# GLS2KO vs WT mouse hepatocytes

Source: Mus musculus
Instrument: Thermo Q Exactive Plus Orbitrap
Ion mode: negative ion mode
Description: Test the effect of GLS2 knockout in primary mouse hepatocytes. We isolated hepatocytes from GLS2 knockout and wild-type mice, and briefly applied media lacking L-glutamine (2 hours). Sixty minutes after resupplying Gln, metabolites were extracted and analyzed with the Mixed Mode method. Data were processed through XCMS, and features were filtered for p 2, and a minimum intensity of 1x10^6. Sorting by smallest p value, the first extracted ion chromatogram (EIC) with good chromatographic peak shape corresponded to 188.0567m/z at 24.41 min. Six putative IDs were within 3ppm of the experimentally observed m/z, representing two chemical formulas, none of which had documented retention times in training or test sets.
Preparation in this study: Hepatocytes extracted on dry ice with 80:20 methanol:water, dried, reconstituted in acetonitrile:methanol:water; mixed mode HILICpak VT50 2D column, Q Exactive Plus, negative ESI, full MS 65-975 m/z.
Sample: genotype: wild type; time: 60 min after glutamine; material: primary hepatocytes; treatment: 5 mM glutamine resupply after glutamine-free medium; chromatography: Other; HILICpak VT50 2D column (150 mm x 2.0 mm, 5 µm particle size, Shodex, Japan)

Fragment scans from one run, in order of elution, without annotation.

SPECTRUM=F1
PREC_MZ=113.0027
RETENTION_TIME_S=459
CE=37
Mass	Intensity [%]
51.3517	25
55.5972	23
68.6148	26
71.8583	25
74.2658	28
82.3412	25
84.9908	100
85.3330	27
111.4291	25

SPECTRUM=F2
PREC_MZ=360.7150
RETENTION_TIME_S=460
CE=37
Mass	Intensity [%]
126.9052	56
258.9700	2
272.9935	2
360.7157	100

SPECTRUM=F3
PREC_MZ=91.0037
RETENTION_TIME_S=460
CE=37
Mass	Intensity [%]
54.2114	17
57.6278	17
71.0621	100

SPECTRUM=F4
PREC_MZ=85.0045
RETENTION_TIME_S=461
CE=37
Mass	Intensity [%]
63.9240	5
66.6546	5
83.2352	5
85.0044	100

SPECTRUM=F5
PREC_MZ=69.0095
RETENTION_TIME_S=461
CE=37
Mass	Intensity [%]
69.0094	100

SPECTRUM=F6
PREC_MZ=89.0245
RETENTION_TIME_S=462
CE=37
Mass	Intensity [%]
63.3678	19
71.5890	91
83.0555	20
89.0246	100

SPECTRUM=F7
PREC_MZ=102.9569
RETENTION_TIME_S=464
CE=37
Mass	Intensity [%]
59.0137	100
74.9618	6
90.8766	6

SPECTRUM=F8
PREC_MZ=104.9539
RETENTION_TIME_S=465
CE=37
Mass	Intensity [%]
71.9755	100
72.2960	33
74.2119	31
84.9441	29
86.9796	25

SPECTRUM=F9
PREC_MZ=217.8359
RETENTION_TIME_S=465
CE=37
Mass	Intensity [%]
69.0641	4
114.0252	5
126.9052	45
206.0771	5
217.8361	100

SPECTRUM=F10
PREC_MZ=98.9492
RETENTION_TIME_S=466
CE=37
Mass	Intensity [%]
70.7733	2
82.9543	5
98.9491	100

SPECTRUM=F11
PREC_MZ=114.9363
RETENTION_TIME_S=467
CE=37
Mass	Intensity [%]
50.9562	3
58.0375	3
58.8165	3
62.5453	3
72.1482	4
78.7791	3
79.6447	3
110.7505	3
114.9364	100

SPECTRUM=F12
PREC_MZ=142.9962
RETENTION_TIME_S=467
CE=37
Mass	Intensity [%]
75.0088	100
82.1886	8
86.2638	9
112.2701	11
115.8775	9

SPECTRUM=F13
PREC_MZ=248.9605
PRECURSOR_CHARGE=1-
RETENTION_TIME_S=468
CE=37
Mass	Intensity [%]
104.7479	18
112.9859	100
114.9899	79
166.8344	18

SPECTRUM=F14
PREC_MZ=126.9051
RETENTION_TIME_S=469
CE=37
Mass	Intensity [%]
126.9051	100

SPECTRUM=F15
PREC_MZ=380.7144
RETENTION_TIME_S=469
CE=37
Mass	Intensity [%]
126.9052	100
380.7149	14

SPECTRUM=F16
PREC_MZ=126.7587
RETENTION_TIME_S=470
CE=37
Mass	Intensity [%]
126.9051	100

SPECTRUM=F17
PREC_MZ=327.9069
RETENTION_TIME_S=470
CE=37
Mass	Intensity [%]
126.9052	100

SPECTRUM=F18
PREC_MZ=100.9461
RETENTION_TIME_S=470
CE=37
Mass	Intensity [%]
72.4184	1
84.9513	4
100.9462	100

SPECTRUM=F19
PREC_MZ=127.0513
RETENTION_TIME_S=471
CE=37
Mass	Intensity [%]
126.9052	100
127.0494	1

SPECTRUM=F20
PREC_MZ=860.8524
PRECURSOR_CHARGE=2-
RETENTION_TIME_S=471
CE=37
Mass	Intensity [%]
55.8210	3
60.1161	3
60.9932	3
72.8444	5
81.9918	3
112.9858	100
125.0407	3
180.9734	15
248.9610	57
316.9484	44
384.9366	26
452.9259	8
520.9101	4
596.0247	4
1014.0017	3

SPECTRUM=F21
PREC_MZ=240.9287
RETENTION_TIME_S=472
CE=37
Mass	Intensity [%]
58.8175	7
71.3043	31
71.8427	6
101.3612	6
104.9540	100
107.2140	6
113.1499	5
163.4433	6

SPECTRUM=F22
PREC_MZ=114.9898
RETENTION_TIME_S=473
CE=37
Mass	Intensity [%]
50.8984	18
51.7612	18
56.8074	19
71.2631	100
80.3614	23
90.5596	18

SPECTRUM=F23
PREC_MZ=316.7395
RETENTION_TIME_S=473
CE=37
Mass	Intensity [%]
112.9857	100
180.9729	4
316.7399	5

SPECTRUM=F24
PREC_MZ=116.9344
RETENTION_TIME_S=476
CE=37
Mass	Intensity [%]
50.7571	5
50.7596	5
73.0296	40
81.2863	6
87.2117	5
97.8413	5
106.7365	7
116.9346	100

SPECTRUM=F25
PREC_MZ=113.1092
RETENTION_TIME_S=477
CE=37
Mass	Intensity [%]
50.0166	24
52.0399	21
68.9958	55
84.9908	100
104.9538	23

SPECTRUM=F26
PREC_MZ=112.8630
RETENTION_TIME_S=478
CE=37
Mass	Intensity [%]
52.6657	43
62.2034	45
68.4833	45
72.7117	57
73.6344	42
84.9907	100

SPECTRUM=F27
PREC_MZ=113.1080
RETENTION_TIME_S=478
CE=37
Mass	Intensity [%]
53.3566	17
68.9958	49
70.1908	19
84.9909	100

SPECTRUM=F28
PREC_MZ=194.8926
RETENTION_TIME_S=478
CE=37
Mass	Intensity [%]
126.9052	100
194.8928	4

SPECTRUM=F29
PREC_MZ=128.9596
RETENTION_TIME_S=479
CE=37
Mass	Intensity [%]
59.3315	88
61.8151	88
65.6786	100
82.7718	94
90.6740	89
116.7938	90

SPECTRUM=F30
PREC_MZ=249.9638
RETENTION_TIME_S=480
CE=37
Mass	Intensity [%]
54.4150	9
56.0661	8
62.1238	9
70.5421	100
97.3826	26
112.9858	99
113.9892	83
